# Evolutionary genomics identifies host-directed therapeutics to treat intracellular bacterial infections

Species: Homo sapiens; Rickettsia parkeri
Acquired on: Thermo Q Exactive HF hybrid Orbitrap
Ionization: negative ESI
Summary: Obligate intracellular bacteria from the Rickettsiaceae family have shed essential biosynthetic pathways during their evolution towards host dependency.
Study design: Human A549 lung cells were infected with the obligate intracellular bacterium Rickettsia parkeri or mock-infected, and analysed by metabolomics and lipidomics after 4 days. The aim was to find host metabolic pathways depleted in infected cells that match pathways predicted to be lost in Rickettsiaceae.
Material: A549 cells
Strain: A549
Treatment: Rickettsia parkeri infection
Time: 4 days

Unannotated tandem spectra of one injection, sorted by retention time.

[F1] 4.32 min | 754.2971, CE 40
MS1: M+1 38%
Mass | 59.0127 | 68.9945 | 78.9580 | 109.9692 | 112.9843 | 118.9913 | 152.1764 | 152.9957 | 162.9825 | 167.1477 | 255.2330 | 286.3435 | 301.7851 | 397.9882 | 471.2978 | 745.6400
norm. int. | 13 | 100 | 39 | 9 | 91 | 51 | 10 | 20 | 19 | 11 | 14 | 11 | 16 | 11 | 11 | 12

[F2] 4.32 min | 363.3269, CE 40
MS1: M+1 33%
Mass | 54.9034 | 191.7878 | 301.7775 | 363.3271
norm. int. | 3 | 3 | 7 | 100

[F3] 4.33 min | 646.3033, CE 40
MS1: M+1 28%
Mass | 56.9065 | 68.9945 | 112.9844 | 301.7786 | 580.5692
norm. int. | 14 | 100 | 77 | 58 | 15

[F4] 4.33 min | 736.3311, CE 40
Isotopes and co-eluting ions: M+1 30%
Mass | 54.8941 | 55.9560 | 65.0831 | 79.8815 | 89.0338 | 181.9689 | 301.7955 | 335.3326 | 379.3216 | 397.3307 | 507.0793
norm. int. | 19 | 23 | 21 | 21 | 22 | 21 | 31 | 100 | 71 | 96 | 26

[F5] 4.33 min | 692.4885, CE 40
Mass | 59.0126 | 78.9578 | 91.0728 | 238.9367 | 301.7997 | 303.8904 | 393.3739 | 462.2032 | 618.4529
norm. int. | 13 | 20 | 9 | 10 | 15 | 9 | 100 | 10 | 75

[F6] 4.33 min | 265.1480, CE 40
Mass | 96.9588 | 193.9911 | 265.1476
norm. int. | 100 | 5 | 87

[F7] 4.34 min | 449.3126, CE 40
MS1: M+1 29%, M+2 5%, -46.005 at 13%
Mass | 60.1572 | 63.8774 | 96.3165 | 96.6625 | 125.9248 | 244.9788 | 301.4904 | 301.7894
norm. int. | 72 | 68 | 66 | 66 | 81 | 72 | 82 | 100

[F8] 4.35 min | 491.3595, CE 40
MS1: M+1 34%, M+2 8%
Mass | 51.9934 | 86.8903 | 103.9646 | 195.0327 | 219.2265 | 301.7801
norm. int. | 77 | 72 | 78 | 98 | 85 | 100

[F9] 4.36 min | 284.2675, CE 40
Mass | 103.1618 | 107.4543 | 284.2678
norm. int. | 3 | 3 | 100

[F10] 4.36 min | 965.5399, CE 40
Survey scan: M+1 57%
Mass | 78.9578 | 96.9682 | 152.9956 | 241.0107 | 281.2484 | 301.7998 | 303.2325 | 795.4310 | 798.2284 | 883.5325
norm. int. | 44 | 12 | 17 | 18 | 32 | 90 | 15 | 12 | 12 | 100

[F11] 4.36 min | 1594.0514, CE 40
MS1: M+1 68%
Mass | 113.3616 | 152.9955 | 207.4975 | 253.2182 | 279.2337 | 281.2483 | 307.2674 | 329.2498 | 771.5177 | 821.5351 | 833.5239 | 834.5234
norm. int. | 6 | 18 | 7 | 26 | 32 | 100 | 9 | 20 | 54 | 64 | 50 | 36

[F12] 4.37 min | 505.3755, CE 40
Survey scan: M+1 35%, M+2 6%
Mass | 59.0125 | 445.3517
norm. int. | 100 | 8

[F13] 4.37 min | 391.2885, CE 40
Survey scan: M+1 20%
Mass | 59.0125 | 301.7754 | 301.8176
norm. int. | 100 | 8 | 4

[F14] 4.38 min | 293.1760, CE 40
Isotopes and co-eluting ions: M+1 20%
Mass | 76.9871 | 79.9560 | 96.9588 | 136.0883 | 177.0912 | 192.1148 | 193.1589 | 205.1233 | 220.1465 | 221.1540 | 236.1051 | 236.1301 | 249.1868 | 293.1771
norm. int. | 4 | 5 | 15 | 28 | 8 | 30 | 69 | 8 | 65 | 100 | 77 | 6 | 17 | 55

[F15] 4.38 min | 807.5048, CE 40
Mass | 78.9578 | 152.9953 | 208.0382 | 241.0117 | 248.9445 | 253.2174 | 255.2330 | 284.1560 | 301.7984 | 614.2269 | 727.8183 | 807.5031
norm. int. | 68 | 28 | 22 | 41 | 23 | 58 | 58 | 21 | 47 | 23 | 23 | 100

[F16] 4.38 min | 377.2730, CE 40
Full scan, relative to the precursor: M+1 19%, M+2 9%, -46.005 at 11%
Mass | 81.3412 | 125.4076 | 152.4023 | 152.8439 | 172.2335 | 178.0651 | 222.3469 | 294.5847 | 301.7972
norm. int. | 20 | 21 | 17 | 20 | 18 | 17 | 17 | 19 | 100

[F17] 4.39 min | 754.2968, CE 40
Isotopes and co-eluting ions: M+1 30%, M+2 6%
Mass | 78.9578 | 118.9914 | 152.9946 | 162.9814 | 312.2905
norm. int. | 5 | 100 | 5 | 45 | 7

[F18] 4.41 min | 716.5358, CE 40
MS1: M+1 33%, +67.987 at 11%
Mass | 60.9240 | 78.9578 | 168.0421 | 250.1879 | 301.7719 | 342.2467 | 544.9675 | 659.5131
norm. int. | 6 | 100 | 36 | 6 | 8 | 6 | 6 | 94

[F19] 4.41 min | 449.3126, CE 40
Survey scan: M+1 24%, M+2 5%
Mass | 68.0708 | 97.0704 | 184.9866 | 301.7955 | 371.2735 | 395.0038 | 426.9248
norm. int. | 57 | 58 | 69 | 100 | 72 | 68 | 65

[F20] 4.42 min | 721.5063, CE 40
Mass | 78.9579 | 152.9946 | 168.0423 | 255.2329 | 301.8017 | 660.5136 | 661.5201 | 721.5035
norm. int. | 75 | 5 | 17 | 100 | 13 | 6 | 42 | 25

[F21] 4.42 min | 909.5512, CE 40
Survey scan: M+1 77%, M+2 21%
Mass | 78.9579 | 79.0852 | 128.1469 | 152.9955 | 241.0119 | 281.2488 | 301.7781 | 301.8207 | 307.2649 | 510.0146 | 556.7619 | 909.5546
norm. int. | 57 | 10 | 13 | 26 | 37 | 30 | 17 | 12 | 13 | 12 | 13 | 100

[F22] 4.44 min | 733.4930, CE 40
Mass | 59.0126 | 78.9579 | 152.9946 | 168.0422 | 255.2329 | 646.4534 | 659.5139
norm. int. | 6 | 100 | 4 | 28 | 4 | 6 | 77

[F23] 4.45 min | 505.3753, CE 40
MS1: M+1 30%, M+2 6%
Mass | 59.0126 | 445.3538
norm. int. | 100 | 7

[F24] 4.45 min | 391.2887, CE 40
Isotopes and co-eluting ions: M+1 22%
Mass | 59.0125
norm. int. | 100

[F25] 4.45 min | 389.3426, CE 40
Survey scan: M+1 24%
Mass | 59.0127 | 108.0019 | 301.7908 | 389.3432
norm. int. | 11 | 4 | 6 | 100

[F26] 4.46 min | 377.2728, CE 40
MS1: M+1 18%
Mass | 50.9347 | 96.1340 | 178.1721 | 301.7921
norm. int. | 27 | 25 | 25 | 100

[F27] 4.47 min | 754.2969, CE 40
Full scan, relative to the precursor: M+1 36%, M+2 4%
Mass | 78.9585 | 116.9947 | 118.9919 | 152.9952 | 168.9884 | 212.9783 | 301.7924 | 312.2909
norm. int. | 4 | 5 | 5 | 8 | 100 | 24 | 5 | 53

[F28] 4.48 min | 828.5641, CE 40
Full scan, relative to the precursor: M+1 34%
Mass | 62.0283 | 78.9534 | 78.9574 | 96.9683 | 97.9948 | 152.9948 | 241.0123 | 241.2177 | 269.7289 | 288.2929 | 301.7846 | 473.5134 | 606.2360 | 828.5549
norm. int. | 16 | 22 | 95 | 26 | 16 | 32 | 34 | 85 | 17 | 58 | 18 | 18 | 18 | 100

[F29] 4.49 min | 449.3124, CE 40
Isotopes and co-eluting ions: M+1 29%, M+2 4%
Mass | 73.0547 | 73.0906 | 301.7697 | 301.8120 | 311.1712 | 358.3531
norm. int. | 42 | 39 | 92 | 100 | 37 | 41

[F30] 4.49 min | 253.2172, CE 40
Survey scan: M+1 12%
Mass | 164.8232 | 253.2171
norm. int. | 1 | 100

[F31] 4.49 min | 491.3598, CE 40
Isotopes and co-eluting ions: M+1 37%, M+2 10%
Mass | 81.7374 | 167.3652 | 185.2719 | 238.2213 | 301.8038 | 319.3591
norm. int. | 29 | 29 | 27 | 32 | 100 | 28

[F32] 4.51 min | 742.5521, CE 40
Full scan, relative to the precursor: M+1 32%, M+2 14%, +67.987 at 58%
Mass | 55.9535 | 62.0659 | 78.9577 | 168.0432 | 301.7887 | 302.7327 | 423.7606 | 443.3347 | 685.5305
norm. int. | 7 | 7 | 100 | 19 | 28 | 6 | 7 | 7 | 94

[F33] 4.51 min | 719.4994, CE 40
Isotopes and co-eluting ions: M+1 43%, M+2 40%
Mass | 78.9578 | 86.0231 | 111.1217 | 115.8718 | 152.9945 | 227.2015 | 253.2172 | 255.2333 | 270.1185 | 273.2192 | 301.7689 | 301.8036 | 338.8333 | 495.0077 | 580.6249 | 659.5076 | 662.4760 | 719.4892
norm. int. | 24 | 9 | 9 | 8 | 10 | 100 | 27 | 16 | 10 | 10 | 10 | 16 | 9 | 9 | 10 | 11 | 38 | 18

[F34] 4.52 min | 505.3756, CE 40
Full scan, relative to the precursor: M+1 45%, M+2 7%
Mass | 59.0125 | 445.3537
norm. int. | 100 | 7

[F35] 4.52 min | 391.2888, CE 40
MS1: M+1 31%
Mass | 59.0125
norm. int. | 100

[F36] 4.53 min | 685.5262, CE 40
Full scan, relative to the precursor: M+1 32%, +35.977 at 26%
Mass | 78.9578 | 168.0423 | 685.5299
norm. int. | 100 | 20 | 65

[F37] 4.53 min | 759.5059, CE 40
Mass | 59.0125 | 78.9578 | 152.9944 | 168.0423 | 672.4702 | 685.5290
norm. int. | 6 | 100 | 5 | 27 | 4 | 69

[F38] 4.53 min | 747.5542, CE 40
Mass | 78.9579 | 152.9951 | 255.2328 | 281.2485 | 687.5353
norm. int. | 12 | 6 | 100 | 94 | 6

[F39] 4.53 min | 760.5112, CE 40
Mass | 59.0126 | 78.9579 | 168.0422 | 685.5239 | 686.5325
norm. int. | 4 | 100 | 28 | 4 | 63

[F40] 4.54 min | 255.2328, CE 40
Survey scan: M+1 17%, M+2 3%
Mass | 63.8099 | 255.2328
norm. int. | 1 | 100

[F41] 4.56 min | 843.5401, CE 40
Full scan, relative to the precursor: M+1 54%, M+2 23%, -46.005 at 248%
Mass | 78.9580 | 96.9685 | 162.1477 | 196.0751 | 241.0118 | 286.8488 | 301.7830 | 303.2325 | 377.2466 | 422.9296 | 491.0086 | 843.5448
norm. int. | 100 | 15 | 12 | 15 | 28 | 10 | 21 | 36 | 50 | 10 | 13 | 80

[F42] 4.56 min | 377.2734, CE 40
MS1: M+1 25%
Mass | 50.9028 | 66.9810 | 73.0995 | 301.7581 | 301.7926
norm. int. | 43 | 42 | 44 | 50 | 100

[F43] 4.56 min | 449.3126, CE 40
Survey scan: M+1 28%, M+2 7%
Mass | 86.0227 | 147.9318 | 153.0287 | 164.1411 | 301.7841 | 332.9622
norm. int. | 55 | 47 | 47 | 46 | 100 | 51

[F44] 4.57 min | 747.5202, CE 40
Mass | 78.9579 | 152.9954 | 253.2171 | 255.2330 | 281.2487 | 283.2642 | 301.7982 | 747.5177
norm. int. | 13 | 9 | 7 | 93 | 100 | 4 | 5 | 42

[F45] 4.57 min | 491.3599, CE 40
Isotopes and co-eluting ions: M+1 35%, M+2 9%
Mass | 68.0908 | 159.1652 | 301.7859 | 356.2440 | 395.7918
norm. int. | 56 | 65 | 100 | 71 | 63

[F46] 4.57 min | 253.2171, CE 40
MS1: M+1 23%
Mass | 82.0596 | 253.2172
norm. int. | 2 | 100

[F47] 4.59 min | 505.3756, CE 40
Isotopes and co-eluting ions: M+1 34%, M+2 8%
Mass | 59.0125 | 445.3557
norm. int. | 100 | 7

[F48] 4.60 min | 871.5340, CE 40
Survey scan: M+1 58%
Mass | 78.9577 | 96.9686 | 152.9941 | 241.0112 | 269.2481 | 301.8024 | 303.2346 | 757.3649 | 871.5422
norm. int. | 100 | 21 | 20 | 36 | 40 | 21 | 19 | 13 | 97

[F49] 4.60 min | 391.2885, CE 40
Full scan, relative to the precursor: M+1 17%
Mass | 59.0125
norm. int. | 100

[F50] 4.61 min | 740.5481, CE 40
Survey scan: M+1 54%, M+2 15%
Mass | 78.9578 | 152.9946 | 241.2174 | 288.2925 | 301.7679 | 301.8104 | 740.5480
norm. int. | 14 | 16 | 43 | 100 | 4 | 6 | 60

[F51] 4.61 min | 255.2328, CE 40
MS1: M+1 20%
Mass | 63.8069 | 255.2329
norm. int. | 1 | 100

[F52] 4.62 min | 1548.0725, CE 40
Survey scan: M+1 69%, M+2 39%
Mass | 281.2487 | 773.5339
norm. int. | 100 | 75

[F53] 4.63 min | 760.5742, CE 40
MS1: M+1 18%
Mass | 59.0128 | 78.9579 | 152.9946 | 168.0421 | 245.0003 | 253.2180 | 281.2484 | 283.2625 | 301.7779 | 301.8127 | 673.4760 | 685.5309 | 686.5316
norm. int. | 7 | 100 | 4 | 27 | 4 | 5 | 22 | 5 | 9 | 6 | 5 | 4 | 54

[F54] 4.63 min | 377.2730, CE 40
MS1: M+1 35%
Mass | 160.6182 | 301.7808 | 343.9529
norm. int. | 76 | 100 | 62

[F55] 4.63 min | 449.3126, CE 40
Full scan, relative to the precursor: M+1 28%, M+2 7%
Mass | 52.9388 | 83.9803 | 111.9434 | 171.7905 | 301.7725 | 301.8142
norm. int. | 31 | 29 | 31 | 30 | 100 | 54

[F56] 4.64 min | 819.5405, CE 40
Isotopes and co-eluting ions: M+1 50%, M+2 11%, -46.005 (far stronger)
Mass | 78.8970 | 78.9579 | 204.0071 | 209.9032 | 241.0127 | 253.2172 | 301.8001 | 403.2585 | 739.5665 | 819.5328
norm. int. | 15 | 86 | 17 | 20 | 30 | 55 | 27 | 30 | 19 | 100

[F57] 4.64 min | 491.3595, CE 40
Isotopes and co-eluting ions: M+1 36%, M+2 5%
Mass | 76.1251 | 94.1713 | 99.5034 | 121.5108 | 130.4894 | 131.8256 | 226.3110 | 301.7791 | 348.6686
norm. int. | 65 | 75 | 73 | 82 | 79 | 70 | 100 | 89 | 84

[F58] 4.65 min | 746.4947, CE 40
Mass | 78.9579 | 152.9946 | 168.0425 | 227.2011 | 253.2180 | 254.2223 | 255.2330 | 269.2495 | 283.2648 | 301.8014 | 405.2418 | 659.4683 | 686.5350 | 689.4942 | 746.4954
norm. int. | 100 | 25 | 13 | 6 | 13 | 5 | 13 | 27 | 12 | 9 | 14 | 24 | 50 | 8 | 8

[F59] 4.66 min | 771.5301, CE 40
Mass | 55.0419 | 78.9579 | 86.9146 | 253.2173 | 279.2323 | 281.2494 | 301.7863 | 306.3115 | 484.4700 | 714.5069
norm. int. | 8 | 14 | 7 | 100 | 10 | 18 | 10 | 9 | 8 | 30

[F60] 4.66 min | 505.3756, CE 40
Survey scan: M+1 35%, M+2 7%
Mass | 59.0126 | 301.7781 | 445.3527
norm. int. | 100 | 7 | 9

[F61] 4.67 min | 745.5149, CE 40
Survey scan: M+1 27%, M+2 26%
Mass | 78.9578 | 168.0423 | 227.2010 | 253.2171 | 255.2350 | 301.8008 | 685.5303 | 688.4954
norm. int. | 100 | 30 | 23 | 31 | 5 | 12 | 67 | 18

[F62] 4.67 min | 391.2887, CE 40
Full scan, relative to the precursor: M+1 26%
Mass | 59.0125 | 301.7667 | 301.8065 | 331.2655
norm. int. | 100 | 6 | 8 | 5

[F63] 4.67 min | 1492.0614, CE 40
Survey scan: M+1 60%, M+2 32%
Mass | 227.2009 | 253.2173 | 301.7867 | 688.4922 | 714.5091
norm. int. | 21 | 100 | 5 | 58 | 63

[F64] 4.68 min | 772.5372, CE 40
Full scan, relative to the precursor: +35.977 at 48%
Mass | 78.9577 | 96.9682 | 152.9952 | 198.9068 | 214.1599 | 253.2180 | 254.2205 | 267.2341 | 281.2493 | 294.9083 | 295.2621 | 301.7975 | 356.8231 | 518.0269 | 534.3635 | 596.0433 | 685.4858 | 715.5082
norm. int. | 95 | 19 | 58 | 19 | 18 | 100 | 48 | 29 | 89 | 21 | 33 | 26 | 22 | 22 | 19 | 22 | 36 | 26

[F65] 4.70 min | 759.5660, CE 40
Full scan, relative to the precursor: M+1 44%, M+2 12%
Mass | 59.0126 | 68.8792 | 78.9579 | 96.9684 | 152.9950 | 168.0417 | 253.2179 | 281.2496 | 301.8032 | 328.9306 | 347.8760 | 472.7953 | 672.4677 | 685.5311
norm. int. | 8 | 5 | 100 | 6 | 10 | 26 | 8 | 16 | 21 | 6 | 5 | 5 | 12 | 59

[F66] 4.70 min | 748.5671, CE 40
Mass | 78.9578 | 168.0423 | 225.1855 | 227.2012 | 253.2172 | 255.2328 | 452.2780 | 674.5328 | 688.4926
norm. int. | 35 | 9 | 14 | 44 | 100 | 5 | 4 | 17 | 52

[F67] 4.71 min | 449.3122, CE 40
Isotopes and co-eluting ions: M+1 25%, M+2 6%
Mass | 106.9184 | 301.8064 | 387.7583 | 409.7363
norm. int. | 26 | 100 | 25 | 29

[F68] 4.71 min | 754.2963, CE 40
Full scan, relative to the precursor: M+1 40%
Mass | 189.0172 | 301.7858 | 312.2911 | 484.3046 | 585.8298
norm. int. | 16 | 7 | 100 | 11 | 7

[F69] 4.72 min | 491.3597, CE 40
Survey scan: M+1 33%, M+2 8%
Mass | 76.5079 | 80.0002 | 90.5270 | 129.5393 | 177.4414 | 301.8001 | 350.5074 | 381.6039
norm. int. | 82 | 100 | 82 | 82 | 97 | 92 | 91 | 83

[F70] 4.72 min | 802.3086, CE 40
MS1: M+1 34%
Mass | 72.9292 | 86.0248 | 117.9570 | 281.2449 | 282.2534 | 301.7872 | 308.2681 | 356.7773 | 367.3584 | 496.5725 | 692.3425
norm. int. | 7 | 8 | 7 | 10 | 9 | 16 | 18 | 8 | 100 | 8 | 80

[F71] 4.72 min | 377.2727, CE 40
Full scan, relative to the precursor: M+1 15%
Mass | 51.0079 | 67.0910 | 81.9588 | 301.7808
norm. int. | 76 | 75 | 66 | 100

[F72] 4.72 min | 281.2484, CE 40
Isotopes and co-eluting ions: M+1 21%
Mass | 70.3108 | 281.2485
norm. int. | 1 | 100

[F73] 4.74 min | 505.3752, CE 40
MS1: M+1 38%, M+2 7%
Mass | 59.0126 | 445.3544
norm. int. | 100 | 6

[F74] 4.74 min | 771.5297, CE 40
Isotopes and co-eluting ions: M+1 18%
Mass | 68.0051 | 78.9580 | 253.2173 | 279.2335 | 281.2489 | 301.7996 | 384.8827 | 471.3809 | 714.5054 | 736.6832
norm. int. | 7 | 12 | 100 | 17 | 10 | 9 | 7 | 7 | 34 | 7
